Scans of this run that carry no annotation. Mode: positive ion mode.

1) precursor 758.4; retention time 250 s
133.1[47]; 133.6[20]; 144.1[23]; 177.1[17]; 188.1[23]; 232.1[18]; 298.2[18]; 354.2[21]; 429.3[21]; 506.3[23]; 587.7[18]; 587.8[21]; 599.1[29]; 606.8[18]; 617.2[18]; 635.2[20]; 662.2[18]; 665.4[21]; 704.4[17]; 711.1[18]; 756.0[28]; 758.4[100]

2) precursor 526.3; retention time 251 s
102.1[33]; 131.1[29]; 133.1[63]; 141.1[28]; 144.1[100]; 155.1[29]; 166.1[47]; 177.1[94]; 188.1[69]; 191.8[30]; 206.4[29]; 210.1[69]; 221.1[35]; 241.9[31]; 254.1[39]; 334.9[29]; 386.9[36]; 416.9[30]; 444.3[31]; 526.0[48]; 526.3[30]; 526.6[28]

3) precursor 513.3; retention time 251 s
124.1[100]; 129.1[78]; 133.1[78]; 144.1[62]; 146.1[52]; 155.1[63]; 156.1[56]; 166.1[55]; 177.1[81]; 178.4[63]; 188.6[51]; 210.1[58]; 305.2[53]; 329.2[56]; 342.5[57]; 355.2[71]; 364.4[53]; 396.2[62]; 396.9[55]; 431.9[50]; 447.8[55]; 513.6[64]

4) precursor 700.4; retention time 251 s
136.1[43]; 159.1[40]; 173.1[39]; 195.1[42]; 201.1[100]; 245.1[38]; 274.2[46]; 279.2[40]; 302.1[39]; 303.7[42]; 355.2[40]; 470.3[51]; 471.3[38]; 472.3[43]; 477.3[41]; 495.5[42]; 528.9[42]; 555.3[50]; 570.3[47]; 576.5[43]; 585.7[43]; 649.4[41]

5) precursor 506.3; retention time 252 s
126.1[36]; 133.1[36]; 146.6[38]; 155.1[35]; 166.6[35]; 175.1[43]; 177.1[100]; 212.1[35]; 215.1[33]; 254.1[36]; 311.9[37]; 320.9[40]; 345.8[51]; 364.9[35]; 366.9[36]; 400.3[33]; 404.3[33]; 404.9[37]; 408.9[34]; 412.5[43]; 414.7[36]; 419.5[39]

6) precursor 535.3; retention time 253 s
102.1[87]; 111.1[35]; 124.1[63]; 133.1[100]; 144.1[92]; 145.7[39]; 146.1[58]; 146.6[35]; 155.1[41]; 157.1[42]; 166.1[85]; 166.6[40]; 177.1[74]; 188.1[63]; 219.4[35]; 357.4[36]; 377.5[55]; 421.3[37]; 425.5[43]; 452.5[59]; 460.3[39]; 522.7[39]

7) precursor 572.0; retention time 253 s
102.1[31]; 110.1[46]; 144.1[28]; 191.8[31]; 201.1[100]; 202.1[25]; 210.1[39]; 221.1[26]; 229.1[26]; 232.1[26]; 249.1[30]; 265.1[26]; 351.8[30]; 368.9[26]; 393.9[26]; 421.7[24]; 426.9[31]; 459.8[34]; 465.5[29]; 487.8[26]; 544.5[25]; 572.3[29]

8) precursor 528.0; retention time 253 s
120.1[47]; 124.1[69]; 133.1[56]; 134.1[36]; 144.1[100]; 166.1[63]; 188.1[62]; 252.1[35]; 278.6[34]; 312.5[47]; 342.2[38]; 408.5[40]; 410.9[37]; 422.9[40]; 450.8[36]; 456.5[40]; 457.4[36]; 462.3[41]; 463.8[34]; 480.5[35]; 498.5[36]; 528.0[38]

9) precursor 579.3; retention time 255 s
124.1[36]; 133.1[100]; 133.6[33]; 144.1[54]; 146.1[53]; 160.7[38]; 168.1[53]; 177.1[82]; 188.1[85]; 188.6[33]; 199.1[34]; 206.4[36]; 210.1[36]; 210.6[38]; 221.1[50]; 232.1[32]; 272.1[33]; 276.1[33]; 276.7[39]; 332.2[33]; 338.9[33]; 466.7[46]

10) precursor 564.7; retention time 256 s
124.1[45]; 129.1[39]; 133.1[100]; 144.6[45]; 146.1[40]; 155.1[69]; 166.1[61]; 168.1[41]; 177.1[44]; 188.1[39]; 210.6[44]; 215.1[39]; 232.1[52]; 236.5[39]; 254.2[50]; 352.9[40]; 451.9[38]; 470.8[60]; 498.5[48]; 499.0[44]; 507.5[56]; 526.5[39]

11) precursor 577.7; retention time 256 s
102.1[17]; 124.1[25]; 133.1[100]; 144.1[21]; 155.1[25]; 160.4[17]; 177.1[39]; 188.1[20]; 189.8[19]; 199.1[19]; 206.4[19]; 210.1[29]; 221.1[26]; 254.1[29]; 331.2[16]; 364.4[17]; 380.2[17]; 405.8[18]; 429.5[16]; 468.3[17]; 479.1[17]; 575.3[20]

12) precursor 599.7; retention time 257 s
133.1[94]; 134.1[61]; 144.1[44]; 155.1[36]; 166.1[83]; 177.6[42]; 188.1[100]; 189.1[39]; 211.6[39]; 232.1[37]; 233.8[37]; 235.8[58]; 236.5[43]; 254.1[42]; 265.2[35]; 287.2[34]; 298.2[35]; 349.9[37]; 466.8[37]; 477.5[36]; 489.3[35]; 568.3[40]

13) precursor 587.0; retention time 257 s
102.1[55]; 124.1[96]; 133.1[100]; 136.1[83]; 144.1[64]; 146.1[53]; 166.1[94]; 177.1[89]; 188.1[50]; 188.6[64]; 199.1[48]; 206.4[58]; 210.1[54]; 211.1[52]; 212.1[50]; 237.1[58]; 250.5[51]; 349.2[48]; 357.2[54]; 421.2[59]; 515.8[49]; 518.3[59]

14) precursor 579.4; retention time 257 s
89.1[59]; 102.1[67]; 124.1[66]; 146.6[62]; 166.1[56]; 177.1[100]; 188.1[56]; 192.1[64]; 202.1[54]; 211.1[56]; 221.1[54]; 232.1[56]; 242.1[57]; 276.2[57]; 311.1[53]; 347.2[61]; 354.2[52]; 426.9[55]; 458.3[57]; 475.8[71]; 478.3[53]; 483.8[65]

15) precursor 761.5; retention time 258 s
187.1[70]; 215.1[99]; 249.6[34]; 258.1[36]; 302.2[100]; 358.2[31]; 428.3[31]; 429.7[32]; 513.4[42]; 522.8[31]; 538.8[33]; 568.8[41]; 574.8[32]; 610.9[77]; 611.4[67]; 627.7[33]; 654.4[38]; 695.9[46]; 697.4[37]; 711.5[35]; 714.0[33]; 761.5[70]

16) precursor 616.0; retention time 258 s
124.1[34]; 133.1[92]; 144.1[97]; 155.1[71]; 166.1[100]; 169.1[37]; 177.1[85]; 188.1[53]; 191.8[33]; 208.1[36]; 210.6[35]; 221.1[42]; 232.1[33]; 287.1[39]; 303.2[34]; 358.7[33]; 481.1[41]; 485.8[35]; 522.9[34]; 537.5[37]; 610.9[47]; 616.3[37]

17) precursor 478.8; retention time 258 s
93.0[43]; 124.1[59]; 133.1[100]; 140.1[42]; 145.7[61]; 166.1[42]; 172.8[53]; 175.1[42]; 177.1[49]; 188.1[53]; 195.8[43]; 196.1[45]; 197.1[44]; 219.1[42]; 320.8[59]; 331.2[47]; 332.4[43]; 347.1[47]; 354.9[55]; 394.2[42]; 402.8[57]; 427.3[47]

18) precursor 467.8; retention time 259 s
133.1[81]; 163.8[47]; 164.1[53]; 166.1[56]; 168.6[47]; 177.1[66]; 263.1[48]; 296.1[58]; 313.8[55]; 329.4[49]; 349.2[56]; 352.2[57]; 352.9[56]; 372.4[50]; 387.9[56]; 388.7[51]; 388.9[51]; 392.9[47]; 394.9[65]; 399.9[59]; 414.9[50]; 468.0[100]

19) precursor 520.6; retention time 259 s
133.1[49]; 177.1[42]; 179.0[51]; 340.9[49]; 386.5[78]; 388.9[53]; 389.9[45]; 395.5[53]; 411.1[51]; 412.4[43]; 414.7[44]; 420.3[50]; 424.5[44]; 442.5[76]; 442.6[53]; 443.0[54]; 451.5[47]; 451.5[100]; 476.8[50]; 480.5[48]; 494.8[49]; 498.5[49]

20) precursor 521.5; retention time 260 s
177.6[72]; 183.1[73]; 271.1[59]; 283.5[61]; 298.2[54]; 313.1[61]; 323.9[68]; 339.5[54]; 347.2[74]; 372.8[66]; 385.9[57]; 386.8[68]; 391.2[55]; 395.5[54]; 404.5[56]; 405.9[73]; 409.8[59]; 442.5[93]; 452.0[100]; 452.8[56]; 498.5[57]; 507.5[86]

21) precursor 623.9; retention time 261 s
133.1[14]; 187.1[35]; 188.1[14]; 188.1[23]; 215.1[40]; 216.1[13]; 243.1[16]; 254.1[13]; 309.9[14]; 380.2[15]; 446.3[15]; 451.8[14]; 466.5[14]; 472.2[19]; 477.3[13]; 505.8[14]; 514.1[17]; 514.4[13]; 570.3[15]; 571.4[13]; 607.6[16]; 622.0[100]

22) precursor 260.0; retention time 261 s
101.9[25]; 134.0[29]; 142.0[25]; 146.0[30]; 158.9[25]; 176.0[31]; 196.9[25]; 198.9[27]; 198.9[26]; 199.9[30]; 200.9[86]; 202.9[31]; 212.9[37]; 216.9[31]; 218.9[100]; 232.9[30]; 234.9[57]; 234.9[26]; 235.0[45]; 236.9[75]; 249.9[32]; 255.0[40]

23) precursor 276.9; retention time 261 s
116.9[56]; 131.0[35]; 134.9[50]; 153.0[100]; 171.0[34]; 194.9[73]; 195.4[34]; 198.9[37]; 199.0[54]; 199.9[53]; 209.9[35]; 212.9[44]; 216.9[59]; 221.9[39]; 222.0[43]; 223.5[36]; 230.9[44]; 234.9[33]; 235.0[60]; 235.9[31]; 239.9[43]; 241.0[33]

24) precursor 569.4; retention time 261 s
127.1[17]; 144.1[16]; 189.1[16]; 201.1[33]; 215.1[15]; 227.2[15]; 229.1[16]; 229.2[100]; 229.2[17]; 230.1[15]; 230.2[17]; 233.2[18]; 261.2[16]; 368.9[16]; 389.8[17]; 391.3[15]; 437.0[15]; 460.8[15]; 489.7[21]; 507.5[17]; 552.8[15]; 569.4[21]

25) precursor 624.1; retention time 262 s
161.1[21]; 187.1[100]; 188.1[18]; 215.1[30]; 259.1[20]; 302.2[20]; 388.9[20]; 412.9[18]; 413.3[21]; 424.9[19]; 432.9[20]; 456.5[21]; 468.2[18]; 470.8[21]; 474.2[19]; 478.6[20]; 488.8[20]; 494.9[22]; 518.3[21]; 544.8[21]; 622.0[79]; 624.0[21]

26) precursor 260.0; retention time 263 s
107.0[17]; 116.4[15]; 119.1[19]; 183.0[19]; 184.9[16]; 189.0[16]; 189.1[15]; 194.9[15]; 200.9[100]; 201.0[15]; 216.9[17]; 217.9[15]; 218.3[21]; 218.9[44]; 219.9[16]; 223.1[15]; 230.9[33]; 234.9[43]; 235.0[36]; 237.0[61]; 253.0[22]; 255.0[30]

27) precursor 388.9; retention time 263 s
105.1[55]; 149.0[100]; 193.1[52]; 198.0[59]; 216.9[58]; 219.9[49]; 237.9[53]; 243.1[61]; 253.9[86]; 254.9[52]; 260.9[60]; 276.4[51]; 278.9[64]; 289.8[63]; 300.9[59]; 303.8[51]; 308.4[56]; 320.9[68]; 330.4[52]; 330.9[53]; 341.2[49]; 369.9[53]

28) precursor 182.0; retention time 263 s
98.0[39]; 102.0[34]; 107.0[90]; 112.0[31]; 122.1[37]; 123.0[68]; 123.0[32]; 134.0[63]; 137.0[32]; 141.0[57]; 142.0[36]; 143.0[32]; 144.0[37]; 157.0[33]; 159.0[100]; 165.1[43]; 169.0[39]; 171.0[32]; 174.0[34]; 175.0[33]; 177.0[56]; 182.1[33]

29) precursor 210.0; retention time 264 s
100.9[41]; 116.9[57]; 122.9[40]; 124.0[40]; 134.0[81]; 134.1[46]; 141.0[46]; 143.0[40]; 151.0[43]; 155.0[39]; 157.0[60]; 158.0[57]; 159.0[100]; 162.0[45]; 171.0[48]; 174.0[40]; 176.9[42]; 177.0[94]; 184.9[45]; 194.9[55]; 194.9[42]; 195.0[44]

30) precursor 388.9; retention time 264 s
261.0[54]; 261.4[54]; 262.4[55]; 266.4[54]; 282.1[75]; 282.9[51]; 294.9[79]; 299.9[96]; 306.8[51]; 308.9[54]; 312.4[66]; 312.9[55]; 328.4[56]; 331.8[53]; 332.4[51]; 336.9[66]; 339.9[53]; 340.9[61]; 351.9[59]; 352.9[65]; 386.9[58]; 389.3[100]

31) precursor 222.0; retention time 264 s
105.9[46]; 116.9[100]; 121.0[38]; 121.0[41]; 123.0[44]; 123.9[48]; 127.5[38]; 134.9[62]; 139.0[49]; 140.9[38]; 141.0[82]; 151.0[42]; 156.0[35]; 159.0[54]; 161.0[41]; 168.9[36]; 171.0[77]; 172.0[38]; 177.0[48]; 180.9[50]; 182.9[46]; 206.9[38]

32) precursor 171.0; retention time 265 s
88.0[43]; 91.1[25]; 107.0[74]; 116.0[37]; 116.9[100]; 117.0[38]; 120.9[28]; 129.1[33]; 133.0[21]; 134.0[66]; 134.1[13]; 134.9[59]; 137.0[28]; 137.5[13]; 143.0[24]; 153.0[33]; 157.1[26]; 164.0[27]; 167.0[28]; 169.0[29]; 171.0[31]; 171.3[26]

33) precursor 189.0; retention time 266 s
90.1[7]; 95.1[59]; 103.1[77]; 107.0[58]; 114.9[48]; 115.0[55]; 115.1[50]; 118.0[33]; 118.9[45]; 132.0[38]; 135.1[100]; 135.9[72]; 141.0[70]; 149.1[61]; 153.0[80]; 158.1[57]; 162.0[59]; 174.1[75]; 177.9[50]; 178.0[38]; 187.1[59]

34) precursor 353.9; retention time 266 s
98.0[54]; 158.9[50]; 194.9[52]; 211.5[53]; 212.9[100]; 232.9[65]; 247.9[57]; 254.9[54]; 256.9[55]; 258.9[86]; 267.2[65]; 269.9[85]; 270.9[51]; 272.9[64]; 275.9[64]; 294.9[99]; 295.9[63]; 304.9[59]; 312.9[57]; 314.0[58]; 320.9[52]; 322.4[55]

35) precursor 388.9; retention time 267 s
132.0[52]; 149.0[100]; 195.1[48]; 210.9[57]; 224.9[49]; 230.9[56]; 255.9[53]; 256.9[52]; 274.9[71]; 293.1[61]; 298.9[52]; 307.8[45]; 309.1[50]; 318.9[51]; 319.0[47]; 327.9[45]; 329.5[64]; 340.3[49]; 358.0[50]; 367.4[55]; 372.9[46]; 380.0[49]

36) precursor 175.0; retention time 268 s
91.0[48]; 102.0[66]; 116.9[49]; 118.9[47]; 122.9[78]; 125.0[57]; 125.0[34]; 129.0[51]; 134.9[37]; 139.0[67]; 139.9[31]; 140.9[46]; 141.0[63]; 151.0[34]; 157.0[96]; 158.0[40]; 159.0[42]; 161.1[36]; 166.9[41]; 167.0[29]; 171.0[56]; 175.0[100]

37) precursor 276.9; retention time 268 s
102.0[45]; 134.9[64]; 139.1[47]; 153.0[54]; 154.0[67]; 158.9[50]; 161.0[46]; 166.9[44]; 171.0[70]; 174.9[48]; 177.4[43]; 186.4[47]; 192.9[47]; 211.9[48]; 212.9[60]; 216.9[82]; 219.9[46]; 223.9[50]; 230.9[47]; 231.9[55]; 235.0[100]; 269.9[53]

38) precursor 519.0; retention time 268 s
144.1[53]; 185.1[50]; 227.1[51]; 331.5[54]; 369.9[52]; 377.5[62]; 385.9[46]; 386.5[46]; 418.9[50]; 434.0[52]; 442.5[100]; 443.0[54]; 451.5[54]; 452.0[54]; 452.9[47]; 468.3[59]; 474.8[70]; 475.8[62]; 498.5[48]; 505.4[56]; 507.5[87]; 519.4[52]

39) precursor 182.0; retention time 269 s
89.0[50]; 102.0[49]; 104.0[39]; 120.9[61]; 122.0[38]; 122.9[91]; 125.0[100]; 127.0[55]; 134.0[94]; 134.1[56]; 134.9[55]; 139.0[40]; 141.0[57]; 143.0[52]; 151.0[43]; 153.0[48]; 155.0[40]; 157.0[40]; 159.0[78]; 169.0[35]; 173.0[42]; 175.0[42]

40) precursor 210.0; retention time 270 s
89.0[58]; 98.0[27]; 116.0[100]; 116.9[36]; 118.9[30]; 122.9[26]; 125.0[50]; 127.9[29]; 132.9[25]; 134.0[50]; 134.5[29]; 141.9[26]; 149.0[27]; 151.0[24]; 153.0[35]; 159.0[38]; 171.0[24]; 171.5[28]; 173.0[52]; 195.0[25]; 195.9[29]; 200.9[26]

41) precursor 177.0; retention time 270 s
89.0[53]; 98.0[51]; 101.9[55]; 104.9[32]; 116.9[67]; 117.9[46]; 118.9[45]; 121.0[81]; 123.9[57]; 134.9[53]; 139.0[100]; 139.9[39]; 153.0[81]; 156.0[40]; 157.0[56]; 159.0[37]; 160.9[54]; 164.0[36]; 167.0[47]; 171.1[31]; 175.0[94]; 177.0[69]

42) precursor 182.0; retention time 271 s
98.0[48]; 102.0[30]; 104.0[23]; 107.0[32]; 114.0[39]; 116.0[36]; 116.9[53]; 119.0[24]; 121.0[46]; 122.9[62]; 125.0[25]; 134.0[64]; 134.9[100]; 135.9[25]; 136.9[30]; 139.0[35]; 141.0[52]; 143.0[35]; 153.0[49]; 157.0[33]; 159.0[77]; 177.0[82]

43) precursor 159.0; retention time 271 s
49.7[49]; 98.5[44]; 107.0[57]; 110.0[32]; 111.0[43]; 116.5[40]; 116.9[33]; 118.1[57]; 120.9[38]; 134.9[49]; 135.0[50]; 135.1[17]; 136.0[43]; 141.0[43]; 143.0[36]; 153.0[33]; 158.7[5]; 159.0[100]

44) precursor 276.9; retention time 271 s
98.0[55]; 100.0[76]; 116.9[83]; 132.0[62]; 134.9[90]; 136.9[49]; 153.0[100]; 158.9[51]; 170.9[58]; 180.9[53]; 181.9[49]; 186.4[59]; 191.0[60]; 194.9[51]; 195.4[53]; 200.9[69]; 208.9[50]; 221.9[65]; 227.1[50]; 235.0[78]; 237.9[68]; 245.4[59]

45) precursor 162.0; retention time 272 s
89.0[52]; 98.0[76]; 99.0[48]; 102.0[53]; 104.0[47]; 107.0[51]; 107.1[89]; 116.9[38]; 118.9[48]; 122.0[39]; 126.0[39]; 129.0[42]; 132.1[40]; 134.0[93]; 135.1[76]; 136.9[48]; 139.0[57]; 140.0[40]; 143.0[100]; 145.1[38]; 152.9[46]; 157.0[47]

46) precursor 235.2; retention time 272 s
104.1[33]; 106.0[23]; 131.0[32]; 132.9[22]; 153.0[22]; 158.9[26]; 168.9[24]; 169.9[23]; 172.0[28]; 173.9[100]; 182.9[28]; 186.9[23]; 190.5[26]; 194.9[31]; 198.0[24]; 198.9[36]; 200.9[24]; 201.4[23]; 212.5[24]; 218.9[26]; 222.9[25]; 234.9[25]

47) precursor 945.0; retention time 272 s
116.1[53]; 186.1[87]; 274.1[78]; 315.1[80]; 355.1[59]; 424.2[50]; 467.2[62]; 524.6[49]; 530.3[49]; 625.8[62]; 669.4[42]; 673.3[86]; 692.7[84]; 710.1[55]; 775.7[62]; 786.7[45]; 817.7[53]; 822.5[65]; 842.6[59]; 913.1[93]; 933.2[47]; 945.0[100]

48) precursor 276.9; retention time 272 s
88.0[39]; 97.9[43]; 116.9[100]; 122.1[39]; 133.9[42]; 141.0[39]; 153.0[70]; 158.9[39]; 162.9[67]; 172.9[41]; 183.1[39]; 187.9[47]; 205.1[48]; 211.0[43]; 212.9[48]; 216.9[45]; 221.9[45]; 225.9[43]; 230.9[47]; 231.4[44]; 231.9[40]; 242.9[40]

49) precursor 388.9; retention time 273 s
149.0[89]; 213.5[59]; 243.9[54]; 251.9[53]; 293.4[43]; 294.9[100]; 300.4[45]; 302.4[48]; 312.9[55]; 319.4[50]; 320.9[51]; 320.9[45]; 322.9[51]; 329.4[45]; 330.9[48]; 333.4[55]; 334.1[48]; 347.0[51]; 368.9[51]; 370.9[50]; 376.9[47]; 389.2[43]

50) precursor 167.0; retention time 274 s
99.0[63]; 133.1[27]; 134.9[76]; 138.0[58]; 144.0[28]; 153.0[100]; 156.9[39]

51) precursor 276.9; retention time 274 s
100.0[53]; 116.9[85]; 123.0[54]; 134.9[50]; 136.0[43]; 171.0[53]; 182.9[46]; 185.9[60]; 185.9[54]; 192.9[47]; 194.9[61]; 198.9[69]; 212.9[45]; 212.9[100]; 212.9[55]; 230.9[64]; 236.9[44]; 237.9[50]; 241.4[46]; 243.9[56]; 243.9[51]; 250.9[55]

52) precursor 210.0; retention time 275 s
107.0[80]; 108.9[39]; 113.9[41]; 116.0[71]; 118.9[42]; 122.0[39]; 123.0[57]; 125.0[39]; 134.0[63]; 134.5[47]; 141.0[63]; 143.0[40]; 143.9[37]; 150.9[41]; 152.0[47]; 159.0[100]; 162.0[41]; 174.9[38]; 177.0[56]; 192.4[42]; 194.9[71]; 197.0[41]

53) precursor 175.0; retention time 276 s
112.0[27]; 116.5[28]; 116.9[60]; 117.0[33]; 117.0[25]; 121.0[31]; 122.9[31]; 128.1[23]; 132.1[24]; 133.0[22]; 133.9[25]; 134.0[30]; 134.9[26]; 136.0[43]; 139.0[52]; 141.0[28]; 153.0[35]; 157.0[100]; 159.0[41]; 166.9[33]; 169.0[24]; 175.0[43]

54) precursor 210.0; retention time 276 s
98.0[25]; 98.0[23]; 104.9[24]; 107.0[23]; 109.0[25]; 116.0[26]; 116.9[31]; 125.0[52]; 127.9[25]; 134.0[24]; 134.9[24]; 136.9[28]; 141.0[100]; 143.0[49]; 143.9[54]; 150.9[44]; 152.9[50]; 155.0[23]; 157.0[25]; 159.0[90]; 175.0[43]; 177.0[38]

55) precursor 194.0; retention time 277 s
116.9[69]; 127.9[54]; 134.9[100]; 137.0[46]; 138.1[19]; 141.0[40]; 182.9[45]; 190.7[6]

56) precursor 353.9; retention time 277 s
195.9[38]; 200.9[40]; 212.9[100]; 222.9[47]; 224.4[38]; 228.9[37]; 230.2[53]; 237.0[41]; 251.9[38]; 257.4[39]; 257.9[44]; 261.9[41]; 269.9[50]; 273.9[43]; 278.9[38]; 288.9[44]; 290.4[45]; 292.9[44]; 297.9[42]; 299.4[44]; 305.9[38]; 314.4[38]

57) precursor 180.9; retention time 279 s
97.0[47]; 102.0[48]; 115.1[49]; 121.0[42]; 122.0[57]; 122.9[69]; 123.9[43]; 128.9[38]; 134.0[58]; 134.9[46]; 135.9[52]; 139.0[100]; 141.0[52]; 149.0[52]; 150.9[47]; 160.0[44]; 161.0[39]; 169.9[39]; 175.0[58]; 177.0[49]; 180.9[49]; 180.9[32]

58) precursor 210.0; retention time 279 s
89.0[47]; 98.0[87]; 107.0[49]; 116.0[87]; 123.0[79]; 125.0[93]; 129.0[79]; 129.5[50]; 134.0[100]; 134.5[52]; 136.9[50]; 141.0[68]; 143.0[45]; 144.0[45]; 157.0[48]; 159.0[93]; 163.0[49]; 171.0[53]; 173.9[48]; 174.4[49]; 177.0[84]; 183.5[50]

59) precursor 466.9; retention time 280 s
151.9[44]; 206.9[41]; 273.1[41]; 279.1[43]; 287.6[40]; 290.9[43]; 300.9[48]; 308.9[62]; 325.2[51]; 331.1[43]; 334.9[41]; 348.9[45]; 360.9[60]; 361.4[66]; 370.9[84]; 371.9[50]; 375.3[46]; 388.4[64]; 388.9[100]; 392.8[43]; 409.8[49]; 464.2[41]

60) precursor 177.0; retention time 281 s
116.9[43]; 120.9[36]; 132.0[35]; 134.9[100]; 139.0[34]; 141.0[79]; 150.1[38]; 157.0[70]; 163.2[10]; 164.0[28]; 166.0[50]; 167.0[13]; 171.0[34]; 171.5[45]; 172.0[28]; 175.0[50]; 177.0[78]

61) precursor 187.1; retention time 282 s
89.9[55]; 98.0[100]; 98.5[63]; 100.0[51]; 107.0[53]; 108.0[63]; 122.0[56]; 125.5[56]; 127.0[58]; 134.0[68]; 135.1[44]; 136.0[47]; 141.0[50]; 143.0[48]; 144.0[50]; 145.0[57]; 147.0[63]; 154.0[53]; 159.1[56]; 171.0[51]; 173.0[46]; 177.0[56]

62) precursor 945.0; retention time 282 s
144.1[65]; 159.1[51]; 168.1[80]; 185.2[53]; 216.1[77]; 350.2[73]; 357.2[54]; 366.1[55]; 547.2[62]; 566.8[58]; 590.9[70]; 744.7[77]; 745.4[72]; 760.4[87]; 763.7[64]; 765.7[54]; 780.6[54]; 782.1[62]; 785.7[58]; 809.2[53]; 942.6[74]; 945.0[100]

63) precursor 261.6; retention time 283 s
91.1[24]; 98.0[23]; 125.0[27]; 132.6[22]; 134.0[46]; 161.0[40]; 162.0[23]; 167.9[25]; 180.9[43]; 184.9[31]; 184.9[22]; 195.1[22]; 195.9[22]; 200.9[46]; 212.9[25]; 218.9[59]; 219.9[29]; 230.9[70]; 236.9[100]; 238.9[26]; 252.6[22]; 255.0[47]

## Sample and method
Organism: Homo sapiens
Instrument: maXis
Study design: Mucus samples from cystic fibrosis patients (paired lung and sinus), non-CF sinusitis patients and healthy controls were profiled by LC-MS/MS. The design allows comparing sample site (lung vs sinus) within patients.
Preparation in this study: Mucus samples analysed by UPLC-MS/MS on a maXis QTOF instrument.
Material: lung mucus (sputum)
Study: CF sinusitis samples
Tags: cystic fibrosis, sinusitis, sputum
